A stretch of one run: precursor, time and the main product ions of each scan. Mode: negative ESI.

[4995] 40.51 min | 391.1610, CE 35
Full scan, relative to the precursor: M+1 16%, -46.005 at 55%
135.8934:8
161.1707:9
173.0824:5
221.2206:5
229.2003:23
241.0041:9
260.1701:4
271.2606:18
272.1724:10
299.1995:4
307.2311:9
318.0112:7
331.3608:29
343.2085:11
345.1776:46
347.1781:24
361.2929:39
373.1424:100

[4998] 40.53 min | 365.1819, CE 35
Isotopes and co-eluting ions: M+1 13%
157.0425:6
161.0120:2
203.1851:58
245.2439:3
301.2729:4
319.1413:5
347.2056:100

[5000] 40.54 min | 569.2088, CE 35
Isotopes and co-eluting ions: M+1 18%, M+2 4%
525.3145:100
551.1237:4

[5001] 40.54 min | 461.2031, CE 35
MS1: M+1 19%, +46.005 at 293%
148.9020:26
160.9868:25
167.0699:7
191.0864:18
209.2540:7
233.0298:40
235.1018:24
251.0424:6
293.1564:80
299.0395:16
311.2242:15
329.2696:78
341.1849:18
367.2338:100
415.1558:44
417.2420:15
429.1872:10
443.1950:25

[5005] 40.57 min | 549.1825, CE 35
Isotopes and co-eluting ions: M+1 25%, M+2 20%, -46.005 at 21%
341.1546:100
387.1846:18
417.2034:14
427.2076:7
429.5150:4
431.2844:10
445.2964:14
463.3550:7
488.5113:6
489.3572:13
502.0547:14
503.0036:31
505.1166:9
507.3307:15
513.3873:5
516.4381:3
530.1224:13
531.2621:24

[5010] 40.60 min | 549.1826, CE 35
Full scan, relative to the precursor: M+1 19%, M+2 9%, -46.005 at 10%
341.1715:100
386.3398:5
387.2229:12
415.2550:3
416.2737:3
417.2505:10
427.3442:4
429.4748:3
431.3540:5
445.3875:6
489.3443:13
502.8200:41
505.3253:6
506.2719:4
507.2872:13
513.1241:6
530.2682:12
531.2030:16

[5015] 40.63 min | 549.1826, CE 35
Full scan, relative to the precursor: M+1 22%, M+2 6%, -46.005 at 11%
179.0138:4
341.1841:100
386.9811:10
415.3027:4
416.3018:3
417.4012:6
427.2934:3
430.1869:3
431.2631:6
445.3583:8
461.4153:2
489.2596:13
502.1796:16
502.9586:22
505.2814:6
507.3632:10
530.2771:14
531.3480:18

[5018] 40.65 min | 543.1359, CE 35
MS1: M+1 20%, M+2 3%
481.1293:2
499.1423:100
524.6819:2
525.2969:3

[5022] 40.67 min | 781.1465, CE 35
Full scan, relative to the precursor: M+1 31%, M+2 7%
489.2299:16
531.1982:13
693.1360:100
737.0019:7

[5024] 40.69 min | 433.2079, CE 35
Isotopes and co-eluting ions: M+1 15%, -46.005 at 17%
158.8043:6
222.0527:5
229.1772:6
235.2124:5
243.1174:4
271.2196:20
295.2957:10
301.3083:4
323.1902:4
356.9225:4
372.9581:4
387.1723:100
388.1404:10
389.0005:14
397.1122:14
404.8246:5
406.9454:7
415.2152:54

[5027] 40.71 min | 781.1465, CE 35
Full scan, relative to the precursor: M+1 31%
489.1595:16
531.1337:11
693.1392:100
736.7079:8

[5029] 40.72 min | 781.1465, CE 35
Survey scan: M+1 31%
331.2813:2
447.2739:2
448.3026:5
489.1584:10
490.1301:29
531.1132:3
532.0537:10
572.9639:2
606.3891:3
619.1585:5
620.4129:4
626.8566:2
652.2725:8
664.4467:3
694.1593:100
719.0395:3
738.0067:8
764.3939:7

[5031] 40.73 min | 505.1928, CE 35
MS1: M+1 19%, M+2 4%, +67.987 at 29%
175.0615:12
234.9219:6
325.2781:6
337.0999:10
372.3852:7
387.2586:8
399.1707:16
400.2188:35
401.2878:25
419.2992:6
445.2201:25
459.1976:13
461.2752:8
469.2590:11
474.1932:12
475.2282:8
486.2258:69
487.3056:100

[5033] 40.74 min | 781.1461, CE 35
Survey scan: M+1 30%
489.2076:18
531.2293:12
693.1693:100
736.3809:2
736.9838:6

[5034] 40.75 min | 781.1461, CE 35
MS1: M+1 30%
309.2228:5
372.2601:4
425.4443:6
447.4401:7
448.4261:8
489.7551:22
499.3143:5
531.3370:5
532.2280:9
571.4512:7
606.3211:10
608.2177:7
620.1716:7
651.2151:5
662.2555:4
694.0754:100
738.4326:8
764.3686:6

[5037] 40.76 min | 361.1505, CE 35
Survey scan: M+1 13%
155.0805:28
199.0852:100

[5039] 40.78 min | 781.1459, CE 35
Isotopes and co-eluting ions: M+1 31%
317.3068:6
487.3709:4
490.1758:7
616.5134:2
619.2465:10
620.2877:10
626.4492:5
689.5031:3
692.5410:6
694.2380:100
705.8621:4
738.2415:5
764.2355:12

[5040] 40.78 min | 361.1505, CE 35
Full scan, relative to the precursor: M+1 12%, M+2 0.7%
155.1034:31
199.0431:100
343.1931:2

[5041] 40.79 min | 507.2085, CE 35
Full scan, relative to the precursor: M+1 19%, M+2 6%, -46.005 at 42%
303.1129:10
327.1424:4
345.0551:3
447.3138:3
461.1888:100
488.3568:2
489.3293:10

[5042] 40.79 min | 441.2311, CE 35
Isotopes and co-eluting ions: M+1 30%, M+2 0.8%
320.4117:10
321.2267:100

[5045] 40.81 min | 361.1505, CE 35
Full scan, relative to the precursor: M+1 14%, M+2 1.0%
155.0638:32
199.1269:100
343.2426:3

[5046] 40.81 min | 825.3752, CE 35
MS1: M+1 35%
361.0327:11
565.2822:11
581.2646:18
645.1967:17
648.4182:17
649.3826:52
663.2209:11
675.0883:11
695.0222:15
718.5843:13
739.2592:90
745.2856:42
775.3837:14
779.2740:11
780.6934:19
781.3318:100
806.3347:14
807.2908:37

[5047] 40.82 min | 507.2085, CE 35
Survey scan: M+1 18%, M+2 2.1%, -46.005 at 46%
156.9704:4
239.1285:4
303.1909:27
327.3029:11
329.0959:4
331.1127:6
333.2284:6
345.2060:15
427.4014:4
445.3322:5
447.0984:28
461.2312:100
463.0933:6
465.4395:4
471.2696:10
484.3365:4
487.2754:9
489.3715:66

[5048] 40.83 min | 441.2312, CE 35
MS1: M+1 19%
321.1576:100

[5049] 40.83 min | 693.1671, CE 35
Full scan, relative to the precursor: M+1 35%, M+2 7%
285.0466:51
327.1644:9
429.1187:3
489.0576:100
531.0753:8

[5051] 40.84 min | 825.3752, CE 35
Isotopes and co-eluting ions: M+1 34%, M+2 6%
284.9527:8
361.1779:18
605.4116:8
648.0887:7
649.2980:62
653.4224:8
661.1612:10
663.2379:10
705.1736:8
737.2830:13
739.3196:46
745.3225:78
763.1633:10
765.1953:10
781.2911:100
789.6481:8
803.9781:14
807.3643:49

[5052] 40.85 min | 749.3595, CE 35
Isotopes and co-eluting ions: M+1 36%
335.3517:57
417.1678:26
431.2426:57
449.4590:43
485.1880:31
573.2228:33
585.4797:48
587.2660:55
591.3322:37
643.1929:25
687.3953:20
689.7979:19
699.2742:22
702.9581:49
705.0040:88
713.4407:23
722.2608:26
731.3308:100

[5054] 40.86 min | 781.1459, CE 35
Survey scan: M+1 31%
303.3488:12
563.3809:14
602.7925:22
606.6948:37
607.6361:11
619.3951:32
621.2608:56
667.4260:8
677.5098:11
692.3518:8
695.2023:100
703.3578:12
710.2863:19
721.7193:16
722.5482:9
753.2452:9
764.2407:60
765.2538:22

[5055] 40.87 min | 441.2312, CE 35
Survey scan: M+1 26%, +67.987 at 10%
321.1511:100

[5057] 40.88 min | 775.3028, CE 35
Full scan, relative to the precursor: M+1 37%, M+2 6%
414.9901:10
431.2040:28
457.1780:27
463.4063:21
481.4523:12
595.1667:23
598.5953:15
601.2314:9
611.1929:59
613.2776:100
653.1525:12
685.3788:9
687.2584:16
693.4312:10
697.3387:11
730.9608:29
741.1895:11
757.3863:19

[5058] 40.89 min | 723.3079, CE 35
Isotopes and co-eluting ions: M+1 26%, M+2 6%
311.1720:3
315.0356:5
381.2042:3
463.4785:3
477.2377:3
517.7732:3
519.1666:100
521.4833:3
523.1817:8
547.2544:8
561.2012:11
625.1530:7
633.3471:9
663.2135:7
679.1397:8
687.3229:5
705.3686:14
706.0932:3

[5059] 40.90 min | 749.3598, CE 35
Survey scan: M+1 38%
283.2759:14
365.2386:30
417.2640:34
431.2949:24
543.4467:14
573.3856:57
587.2966:58
590.5495:15
591.4786:26
625.2479:15
631.1614:22
663.1182:18
687.6088:20
705.2543:100
709.9557:15
713.0947:33
719.2000:45
731.2192:67

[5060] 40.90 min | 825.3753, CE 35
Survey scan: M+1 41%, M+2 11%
361.2349:10
411.2473:9
531.2734:8
565.4647:15
579.4420:7
581.4348:16
649.2687:61
667.3996:6
693.2381:9
721.3005:10
739.4472:44
745.3826:84
762.4811:13
765.4971:7
781.1960:100
806.6055:31
807.4952:43
808.4722:8

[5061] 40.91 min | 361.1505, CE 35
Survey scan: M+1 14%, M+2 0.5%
155.0977:30
156.2008:28
199.0534:92
200.0509:100
344.3079:3

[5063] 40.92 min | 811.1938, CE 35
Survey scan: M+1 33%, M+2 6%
563.1522:16
605.1334:100
723.1307:2
767.0408:25

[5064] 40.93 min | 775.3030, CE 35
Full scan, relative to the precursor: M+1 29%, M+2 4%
413.1304:24
417.1972:13
431.1365:35
457.2806:29
463.2005:24
591.4510:15
595.2661:26
599.4401:19
611.2877:56
613.2264:100
685.2533:28
713.0881:19
715.2851:10
727.0110:8
731.3873:70
741.2338:35
745.4079:13
757.2487:48

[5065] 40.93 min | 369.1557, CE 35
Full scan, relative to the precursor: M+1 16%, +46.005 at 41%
161.1418:26
207.0546:6
235.0521:4
245.1071:4
246.8919:19
272.1318:3
282.6861:4
287.1773:9
309.1341:13
327.0891:4
333.2632:19
351.1219:100

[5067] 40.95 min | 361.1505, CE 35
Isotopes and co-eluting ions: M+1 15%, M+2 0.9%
155.0222:28
156.0284:29
199.0820:81
200.0582:100

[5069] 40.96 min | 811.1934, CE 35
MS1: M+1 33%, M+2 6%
563.1491:11
605.2067:100
766.9736:18

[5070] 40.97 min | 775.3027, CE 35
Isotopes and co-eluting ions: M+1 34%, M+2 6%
369.3999:19
431.2423:20
457.2185:19
463.5654:26
583.1278:31
595.2170:29
611.2838:100
613.2469:79
639.2027:25
653.2458:25
685.0922:30
687.3310:22
689.0386:28
731.0193:96
745.1782:41
752.9786:37
756.5884:44
757.3132:93

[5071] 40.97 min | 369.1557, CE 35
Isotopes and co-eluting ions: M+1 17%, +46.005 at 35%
159.0281:10
161.0930:18
281.2868:18
283.2540:5
309.2606:17
325.3041:18
326.7661:10
327.3958:14
339.2453:10
341.0183:11
342.3602:12
351.1731:100

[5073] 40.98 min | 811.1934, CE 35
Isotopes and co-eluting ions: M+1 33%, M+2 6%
429.0922:3
546.3680:2
564.3525:8
585.3582:3
605.2701:25
606.1874:100
635.2610:11
636.2516:6
676.2239:3
707.4962:2
724.1808:9
726.3611:5
767.8416:14
768.4684:4
770.0311:3
778.2761:2
793.2040:11
794.2993:8

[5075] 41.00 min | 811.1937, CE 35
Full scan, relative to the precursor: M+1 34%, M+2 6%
519.2621:3
563.3202:8
605.1608:100
723.0917:3
766.3777:4
767.0472:12

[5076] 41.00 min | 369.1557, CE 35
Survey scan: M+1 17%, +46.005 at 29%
160.9896:23
225.1162:6
241.1635:21
247.0247:7
265.2816:14
273.3353:8
275.0258:7
287.1205:10
289.2284:14
308.9885:10
323.6871:6
325.2607:11
326.3746:8
327.2906:11
339.9325:6
340.8938:15
351.2314:100
354.3832:11

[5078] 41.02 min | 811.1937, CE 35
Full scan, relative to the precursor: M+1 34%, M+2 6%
519.2072:5
520.1858:10
561.9505:4
563.4026:9
564.1008:10
605.3113:30
606.2732:100
619.1660:4
635.2372:19
636.5543:11
665.2578:4
691.4405:5
724.1959:22
752.5776:4
766.9135:9
767.8259:24
793.3835:18
794.2088:8

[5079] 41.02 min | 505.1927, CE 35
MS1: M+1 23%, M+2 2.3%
157.0702:10
161.0386:24
173.0953:15
174.9930:41
193.0721:32
235.0884:27
329.0660:22
341.1432:45
389.0263:13
399.2733:14
413.1830:19
443.2110:13
445.3216:98
459.2369:13
461.2228:22
469.4260:11
486.4608:13
487.2791:100

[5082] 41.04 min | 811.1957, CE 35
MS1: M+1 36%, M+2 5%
477.1563:5
519.2087:25
520.3161:30
562.2755:5
588.4180:4
604.0343:5
605.4700:57
606.3124:100
635.4476:11
636.4351:11
649.4699:7
694.4229:4
723.3854:5
724.1481:46
726.0822:6
767.7599:42
793.4312:14
794.3155:16

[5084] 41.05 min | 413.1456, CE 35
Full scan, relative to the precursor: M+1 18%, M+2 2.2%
161.0865:18
180.0082:12
194.1451:15
240.8800:9
251.1049:32
253.9751:15
309.2859:35
310.9729:13
337.2211:12
339.2049:33
341.1890:22
353.2019:24
356.3190:13
369.2384:100
382.2224:31
395.0867:28
397.4337:28
398.2732:11

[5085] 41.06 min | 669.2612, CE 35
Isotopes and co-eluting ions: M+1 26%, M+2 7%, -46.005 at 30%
330.8743:12
387.2085:11
461.0760:16
473.1730:31
482.7778:11
489.2393:14
493.2488:33
497.3911:20
537.1730:67
589.0369:12
609.4330:54
612.2446:11
623.3000:77
624.7432:14
625.4355:25
649.2869:19
650.4162:18
651.2912:100

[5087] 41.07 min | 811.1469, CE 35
519.1465:40
561.1751:13
563.2724:6
605.2518:100
723.1105:33
766.3558:6
766.9680:21

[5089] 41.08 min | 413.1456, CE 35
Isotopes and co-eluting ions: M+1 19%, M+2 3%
145.0961:16
209.1680:29
268.2664:17
295.3243:30
327.1848:100
337.0179:17
361.2491:10
367.3194:47
384.8039:52
394.2887:52
398.2302:19

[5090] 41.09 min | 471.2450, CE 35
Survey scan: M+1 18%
193.1520:8
207.0068:7
236.9664:24
243.2055:6
277.2929:10
280.9930:27
295.0261:14
307.2529:5
315.2385:6
321.2747:16
339.3988:23
383.0333:27
385.2787:6
411.2239:5
425.3189:100
427.4063:75
450.7035:9
453.2609:38

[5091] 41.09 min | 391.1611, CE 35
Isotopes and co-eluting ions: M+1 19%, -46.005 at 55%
123.9173:10
166.1676:8
217.1486:7
229.1274:67
259.0160:6
283.2917:12
301.1107:8
302.0008:7
305.1943:17
316.1035:10
331.2275:22
345.2268:100
347.4215:49
360.0114:7
361.2248:12
373.2734:96
376.0902:21
389.3029:26

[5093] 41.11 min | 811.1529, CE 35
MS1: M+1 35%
477.1780:5
519.1826:98
561.2866:36
563.1019:6
585.2542:4
603.1442:6
605.1546:88
663.2055:5
705.1852:2
723.0649:100
724.7866:2
766.7421:60

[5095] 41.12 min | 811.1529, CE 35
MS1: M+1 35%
477.2105:11
478.2172:25
519.1910:30
520.2698:64
561.2642:14
562.1910:34
603.2751:14
606.3013:31
631.4285:7
633.1652:7
635.4499:22
649.2551:7
723.4219:25
724.1640:100
752.0888:7
767.8724:60
776.2075:7
793.3649:10

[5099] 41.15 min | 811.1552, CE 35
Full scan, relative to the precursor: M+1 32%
477.2297:4
519.2480:100
561.0930:34
585.1207:3
603.0099:6
605.2792:34
663.2133:4
723.0713:93
724.9994:2
766.7945:47

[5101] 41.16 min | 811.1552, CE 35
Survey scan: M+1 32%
477.3450:18
478.3066:9
519.2997:31
520.2750:63
561.3998:20
562.2369:9
606.3687:7
631.2896:10
632.1432:7
635.2574:17
636.4086:7
648.8693:8
650.2449:7
724.0115:100
767.7785:53
793.4020:23
794.4112:14
796.4390:8

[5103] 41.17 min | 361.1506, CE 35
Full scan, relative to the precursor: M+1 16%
155.0892:31
199.1130:100
313.2374:3
343.1984:3

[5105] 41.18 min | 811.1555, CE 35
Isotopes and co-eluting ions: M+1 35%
315.1550:2
477.2149:6
519.2594:100
561.1327:35
585.1368:5
603.0471:7
605.2567:20
649.3333:3
663.1595:5
723.1567:86
766.3297:7
766.9382:37
793.1528:2

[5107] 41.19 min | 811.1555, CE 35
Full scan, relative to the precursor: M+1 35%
315.0901:9
477.0906:13
478.0684:38
519.1816:47
520.1960:98
561.2048:38
562.2228:49
606.2108:11
635.3857:21
649.1418:10
650.1786:20
724.0978:100
767.1845:24
767.9754:47
770.2672:9
788.4305:9
793.3632:19
794.3624:27

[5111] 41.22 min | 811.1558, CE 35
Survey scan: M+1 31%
477.2344:4
519.1736:100
561.1484:33
585.0926:3
603.1992:4
605.2452:12
663.3122:3
721.9901:2
723.1701:75
724.8566:2
766.8571:40

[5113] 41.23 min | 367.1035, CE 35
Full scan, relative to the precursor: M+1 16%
119.0953:20
162.9569:100
203.0892:8
204.1552:10
205.1834:2
246.0760:2
322.7768:3
349.2808:3

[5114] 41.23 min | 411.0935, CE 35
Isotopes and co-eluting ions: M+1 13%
145.0467:13
149.8318:5
231.1053:27
249.1431:9
309.3735:5
338.3122:4
339.1644:28
341.3157:11
367.1233:100
382.2737:11
392.3794:12
393.3447:4

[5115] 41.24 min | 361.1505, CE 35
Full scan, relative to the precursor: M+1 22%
155.1098:26
199.0352:100
343.0653:3

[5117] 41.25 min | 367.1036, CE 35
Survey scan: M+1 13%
119.0269:16
162.9999:100
203.1165:3
204.2035:2
205.2315:2

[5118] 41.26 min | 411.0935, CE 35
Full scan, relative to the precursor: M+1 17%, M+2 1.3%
198.8884:10
207.0895:5
231.0240:22
241.1100:8
293.1131:3
367.0905:100
393.4008:41

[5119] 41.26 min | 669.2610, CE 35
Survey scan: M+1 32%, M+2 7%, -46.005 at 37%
433.3893:21
473.3701:14
475.2731:15
493.1993:55
507.2894:20
525.2781:26
537.3458:33
553.5067:11
591.3116:13
607.2000:19
609.3290:37
623.2958:35
625.1746:54
627.3804:36
633.3669:21
645.9467:12
650.2746:23
651.3318:100

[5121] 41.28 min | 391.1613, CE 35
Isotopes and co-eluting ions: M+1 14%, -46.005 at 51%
127.0389:4
160.9229:10
173.0506:6
211.2418:20
217.1620:11
261.1055:5
267.1508:9
271.1260:18
303.0564:7
331.3281:16
343.0624:11
345.1315:8
347.1115:21
348.1999:4
359.3217:5
372.7140:5
373.3460:58
376.1922:100

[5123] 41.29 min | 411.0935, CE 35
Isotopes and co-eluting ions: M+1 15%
163.0445:12
187.1276:10
228.2002:5
231.0996:23
241.0740:6
267.8622:10
297.1804:10
327.3063:9
347.0838:5
366.9467:100
393.1900:5

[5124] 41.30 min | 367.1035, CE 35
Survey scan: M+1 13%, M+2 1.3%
118.9987:13
162.9865:100
203.1921:3
204.1702:4
349.1682:5

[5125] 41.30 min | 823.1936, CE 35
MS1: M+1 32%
337.3803:22
367.0817:42
410.9839:85
607.3503:14
661.2227:18
687.1952:41
699.2162:19
700.2103:23
720.3257:13
735.1627:17
736.3987:20
737.2681:25
756.8830:19
777.3463:19
778.2388:100
779.3050:95
804.4191:33
805.3004:36

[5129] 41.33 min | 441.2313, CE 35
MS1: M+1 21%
320.1681:6
321.2332:100

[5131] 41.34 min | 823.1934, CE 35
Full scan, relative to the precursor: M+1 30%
367.1751:52
411.0093:58
609.2382:14
639.1833:16
647.4459:21
661.3600:31
675.3911:14
687.2787:14
691.4113:14
700.3438:13
736.8760:13
748.3021:15
774.5379:12
778.2445:39
779.3204:100
793.5905:15
804.4739:51
805.2867:48

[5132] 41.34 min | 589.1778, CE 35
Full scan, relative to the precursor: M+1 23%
189.1023:2
241.0283:6
285.1725:3
373.1634:24
399.1520:24
417.1457:100
527.2859:27
529.2606:33
540.2474:3
543.2010:2
545.2000:37
553.2413:3
571.2339:38

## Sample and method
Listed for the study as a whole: Petroselinum crispum, blank sample
Mass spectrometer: LTQ-FT (Thermo Fisher Scientific)
Sample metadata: tissue: shoot; cultivar: Paramount; organism: Petroselinum crispum; treatment: greenhouse grown, 15N labeled
Title: LC-MS analysis of parsley
